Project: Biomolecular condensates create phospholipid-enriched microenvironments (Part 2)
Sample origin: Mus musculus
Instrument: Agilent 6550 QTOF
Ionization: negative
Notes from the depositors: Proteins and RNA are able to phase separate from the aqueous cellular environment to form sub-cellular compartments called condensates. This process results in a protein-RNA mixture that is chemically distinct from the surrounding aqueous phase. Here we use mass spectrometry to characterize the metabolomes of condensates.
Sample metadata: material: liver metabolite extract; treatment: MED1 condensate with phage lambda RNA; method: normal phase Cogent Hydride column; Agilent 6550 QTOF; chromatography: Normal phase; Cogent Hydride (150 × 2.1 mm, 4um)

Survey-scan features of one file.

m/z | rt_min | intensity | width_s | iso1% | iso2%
425.009 | 0.79 | 1.6e4 | 8 | - | -
370.009 | 0.79 | 1.6e4 | 8 | - | -
607.022 | 0.79 | 1.5e4 | 7 | - | -
498.018 | 0.79 | 1.5e4 | 5 | - | -
645.020 | 0.79 | 1.5e4 | 6 | - | -
521.014 | 0.79 | 1.5e4 | 6 | - | -
337.036 | 0.84 | 4.5e4 | 4 | - | -
363.016 | 0.84 | 4.5e4 | 5 | - | -
213.965 | 0.86 | 4.6e4 | 4 | - | -
397.227 | 0.86 | 4.2e4 | 5 | - | -
425.257 | 0.86 | 3.0e4 | 6 | - | -
403.195 | 0.86 | 2.9e4 | 6 | - | -
377.069 | 0.86 | 2.5e4 | 7 | - | -
574.243 | 0.88 | 4.5e4 | 7 | - | -
588.259 | 0.88 | 4.4e4 | 7 | - | -
499.149 | 0.88 | 4.2e4 | 9 | - | -
485.134 | 0.88 | 4.2e4 | 10 | - | -
317.176 | 0.88 | 3.9e4 | 6 | - | -
451.953 | 0.88 | 3.7e4 | 7 | - | -
397.077 | 0.88 | 3.2e4 | 9 | - | -
365.073 | 0.88 | 3.0e4 | 5 | - | -
589.245 | 0.89 | 4.4e4 | 9 | - | -
731.458 | 0.89 | 2.6e4 | 6 | - | -
805.511 | 0.91 | 2.6e4 | 6 | - | -
152.988 | 0.91 | 2.3e4 | 13 | - | -
665.390 | 0.93 | 3.0e4 | 7 | - | -
632.091 | 0.93 | 1.5e4 | 4 | - | -
609.328 | 0.96 | 1.8e4 | 5 | - | -
728.031 | 0.96 | 1.3e4 | 13 | - | -
427.179 | 0.97 | 2.9e4 | 8 | - | -
983.001 | 0.97 | 2.5e4 | 19 | - | -
412.117 | 0.97 | 1.9e4 | 6 | - | -
124.986 | 0.99 | 3.8e4 | 8 | - | -
713.021 | 0.99 | 1.6e4 | 47 | - | -
763.025 | 0.99 | 1.5e4 | 63 | - | -
815.030 | 0.99 | 1.4e4 | 44 | - | -
197.049 | 0.99 | 1.4e4 | 7 | - | -
767.027 | 0.99 | 1.4e4 | 26 | - | -
793.026 | 0.99 | 1.3e4 | 5 | - | -
146.966 | 0.99 | 1.3e4 | 4 | - | -
744.031 | 0.99 | 1.3e4 | 18 | - | -
310.002 | 0.99 | 1.3e4 | 12 | - | -
845.030 | 0.99 | 1.3e4 | 22 | - | -
839.032 | 0.99 | 1.3e4 | 29 | - | -
758.031 | 0.99 | 1.2e4 | 6 | - | -
169.017 | 1.01 | 3.8e4 | 13 | - | -
212.981 | 1.01 | 3.2e4 | 36 | - | -
163.914 | 1.01 | 3.2e4 | 8 | - | -
441.002 | 1.01 | 2.7e4 | 47 | - | -
458.997 | 1.01 | 2.7e4 | 8 | - | -
499.010 | 1.01 | 2.5e4 | 46 | - | -
549.011 | 1.01 | 2.4e4 | 46 | 54 | -
146.988 | 1.01 | 2.4e4 | 31 | - | -
245.987 | 1.01 | 2.4e4 | 17 | - | -
531.013 | 1.01 | 2.3e4 | 45 | - | -
517.009 | 1.01 | 2.3e4 | 20 | - | -
473.008 | 1.01 | 2.3e4 | 48 | - | -
485.001 | 1.01 | 2.3e4 | 5 | - | -
426.991 | 1.01 | 2.2e4 | 9 | - | -
523.008 | 1.01 | 2.2e4 | 48 | - | -
581.015 | 1.01 | 2.2e4 | 46 | 56 | 69
631.017 | 1.01 | 2.1e4 | 46 | 63 | 79
613.018 | 1.01 | 2.1e4 | 46 | - | -
599.013 | 1.01 | 2.1e4 | 45 | 60 | 80
513.014 | 1.01 | 2.1e4 | 45 | - | -
687.018 | 1.01 | 2.0e4 | 47 | 71 | -
304.998 | 1.01 | 2.0e4 | 10 | - | -
573.012 | 1.01 | 2.0e4 | 46 | - | -
555.013 | 1.01 | 2.0e4 | 91 | - | -
595.018 | 1.01 | 1.9e4 | 44 | - | -
643.019 | 1.01 | 1.9e4 | 45 | 65 | 93
587.015 | 1.01 | 1.9e4 | 46 | - | -
455.009 | 1.01 | 1.9e4 | 22 | - | -
569.015 | 1.01 | 1.9e4 | 47 | - | -
681.019 | 1.01 | 1.9e4 | 46 | - | -
637.018 | 1.01 | 1.8e4 | 47 | - | -
609.017 | 1.01 | 1.8e4 | 45 | - | -
256.985 | 1.01 | 1.8e4 | 8 | - | -
575.018 | 1.01 | 1.8e4 | 45 | - | -
593.018 | 1.01 | 1.8e4 | 45 | - | -
515.015 | 1.01 | 1.7e4 | 85 | - | -
627.019 | 1.01 | 1.7e4 | 46 | - | -
591.013 | 1.01 | 1.7e4 | 46 | - | -
677.022 | 1.01 | 1.7e4 | 45 | 69 | 94
529.012 | 1.01 | 1.7e4 | 88 | - | -
511.013 | 1.01 | 1.7e4 | 45 | - | -
625.019 | 1.01 | 1.7e4 | 47 | - | -
693.022 | 1.01 | 1.7e4 | 79 | - | -
611.017 | 1.01 | 1.7e4 | 46 | - | -
439.009 | 1.01 | 1.7e4 | 6 | - | -
649.017 | 1.01 | 1.7e4 | 46 | - | -
709.024 | 1.01 | 1.7e4 | 45 | - | -
647.020 | 1.01 | 1.7e4 | 45 | - | -
525.017 | 1.01 | 1.7e4 | 25 | - | -
651.021 | 1.01 | 1.6e4 | 79 | - | -
577.016 | 1.01 | 1.6e4 | 45 | - | -
561.015 | 1.01 | 1.6e4 | 45 | - | -
615.017 | 1.01 | 1.6e4 | 47 | - | -
477.002 | 1.01 | 1.6e4 | 11 | - | -
683.022 | 1.01 | 1.6e4 | 77 | - | -
503.006 | 1.01 | 1.6e4 | 11 | - | -
543.016 | 1.01 | 1.6e4 | 87 | - | -
162.939 | 1.01 | 1.6e4 | 6 | - | -
597.016 | 1.01 | 1.6e4 | 46 | - | -
727.023 | 1.01 | 1.6e4 | 76 | - | -
743.024 | 1.01 | 1.6e4 | 76 | - | -
739.026 | 1.01 | 1.6e4 | 47 | - | -
519.012 | 1.01 | 1.6e4 | 88 | - | -
589.018 | 1.01 | 1.6e4 | 45 | - | -
741.026 | 1.01 | 1.6e4 | 45 | - | -
675.024 | 1.01 | 1.6e4 | 51 | - | -
557.016 | 1.01 | 1.6e4 | 47 | - | -
667.020 | 1.01 | 1.6e4 | 47 | - | -
705.021 | 1.01 | 1.6e4 | 75 | - | -
475.013 | 1.01 | 1.6e4 | 86 | - | -
737.023 | 1.01 | 1.6e4 | 47 | - | -
719.022 | 1.01 | 1.6e4 | 76 | - | -
759.027 | 1.01 | 1.6e4 | 75 | - | -
623.015 | 1.01 | 1.5e4 | 82 | - | -
671.024 | 1.01 | 1.5e4 | 78 | - | -
559.011 | 1.01 | 1.5e4 | 83 | - | -
725.024 | 1.01 | 1.5e4 | 9 | - | -
603.016 | 1.01 | 1.5e4 | 46 | - | -
711.022 | 1.01 | 1.5e4 | 75 | - | -
723.023 | 1.01 | 1.5e4 | 45 | - | -
641.018 | 1.01 | 1.5e4 | 80 | - | -
635.023 | 1.01 | 1.5e4 | 8 | - | -
787.027 | 1.01 | 1.5e4 | 25 | - | -
745.024 | 1.01 | 1.5e4 | 46 | - | -
751.025 | 1.01 | 1.5e4 | 74 | - | -
769.025 | 1.01 | 1.5e4 | 69 | - | -
791.028 | 1.01 | 1.5e4 | 6 | - | -
777.028 | 1.01 | 1.5e4 | 24 | - | -
323.002 | 1.01 | 1.5e4 | 32 | - | -
707.025 | 1.01 | 1.5e4 | 46 | - | -
571.016 | 1.01 | 1.5e4 | 44 | - | -
809.031 | 1.01 | 1.5e4 | 23 | - | -
471.007 | 1.01 | 1.5e4 | 9 | - | -
783.027 | 1.01 | 1.4e4 | 25 | - | -
733.024 | 1.01 | 1.4e4 | 74 | - | -
807.030 | 1.01 | 1.4e4 | 33 | - | -
801.028 | 1.01 | 1.4e4 | 35 | - | -
653.022 | 1.01 | 1.4e4 | 77 | - | -
451.010 | 1.01 | 1.4e4 | 88 | - | -
799.028 | 1.01 | 1.4e4 | 32 | - | -
749.023 | 1.01 | 1.4e4 | 62 | - | -
703.022 | 1.01 | 1.4e4 | 76 | - | -
773.027 | 1.01 | 1.4e4 | 70 | - | -
347.999 | 1.01 | 1.4e4 | 13 | - | -
781.026 | 1.01 | 1.4e4 | 5 | - | -
813.028 | 1.01 | 1.4e4 | 35 | - | -
771.028 | 1.01 | 1.4e4 | 26 | - | -
761.026 | 1.01 | 1.3e4 | 70 | - | -
833.031 | 1.01 | 1.3e4 | 26 | - | -
724.027 | 1.01 | 1.3e4 | 18 | - | -
642.023 | 1.01 | 1.3e4 | 10 | - | -
735.024 | 1.01 | 1.3e4 | 58 | - | -
779.027 | 1.01 | 1.3e4 | 23 | - | -
712.028 | 1.01 | 1.3e4 | 5 | - | -
318.995 | 1.01 | 1.3e4 | 4 | - | -
598.022 | 1.01 | 1.3e4 | 9 | - | -
821.032 | 1.01 | 1.3e4 | 25 | - | -
782.031 | 1.01 | 1.3e4 | 11 | - | -
692.024 | 1.01 | 1.3e4 | 20 | - | -
785.028 | 1.01 | 1.3e4 | 24 | - | -
612.023 | 1.01 | 1.3e4 | 23 | - | -
865.034 | 1.01 | 1.3e4 | 6 | - | -
730.028 | 1.01 | 1.3e4 | 13 | - | -
702.028 | 1.01 | 1.3e4 | 7 | - | -
630.023 | 1.01 | 1.3e4 | 25 | - | -
566.018 | 1.01 | 1.3e4 | 7 | - | -
710.026 | 1.01 | 1.3e4 | 14 | - | -
869.033 | 1.01 | 1.3e4 | 7 | - | -
714.030 | 1.01 | 1.3e4 | 16 | - | -
802.035 | 1.01 | 1.3e4 | 8 | - | -
853.035 | 1.01 | 1.2e4 | 7 | - | -
592.021 | 1.01 | 1.2e4 | 18 | - | -
648.023 | 1.01 | 1.2e4 | 6 | - | -
756.028 | 1.01 | 1.2e4 | 6 | - | -
474.014 | 1.01 | 1.2e4 | 4 | - | -
857.032 | 1.01 | 1.2e4 | 23 | - | -
738.029 | 1.01 | 1.2e4 | 6 | - | -
750.030 | 1.01 | 1.2e4 | 7 | - | -
838.034 | 1.01 | 1.2e4 | 4 | - | -
352.996 | 1.02 | 3.0e4 | 8 | - | -
417.007 | 1.02 | 2.9e4 | 11 | - | -
467.008 | 1.02 | 2.6e4 | 15 | - | -
449.010 | 1.02 | 2.5e4 | 44 | - | -
165.020 | 1.02 | 2.5e4 | 24 | - | -
491.003 | 1.02 | 2.4e4 | 47 | - | -
481.013 | 1.02 | 2.3e4 | 45 | - | -
373.007 | 1.02 | 2.3e4 | 46 | - | -
479.009 | 1.02 | 2.3e4 | 8 | - | -
505.011 | 1.02 | 2.2e4 | 46 | - | -
385.003 | 1.02 | 2.2e4 | 12 | - | -
423.008 | 1.02 | 2.2e4 | 47 | - | -
399.009 | 1.02 | 2.1e4 | 105 | - | -
563.016 | 1.02 | 2.0e4 | 45 | - | -
663.020 | 1.02 | 2.0e4 | 46 | 63 | 75
493.013 | 1.02 | 1.9e4 | 86 | - | -
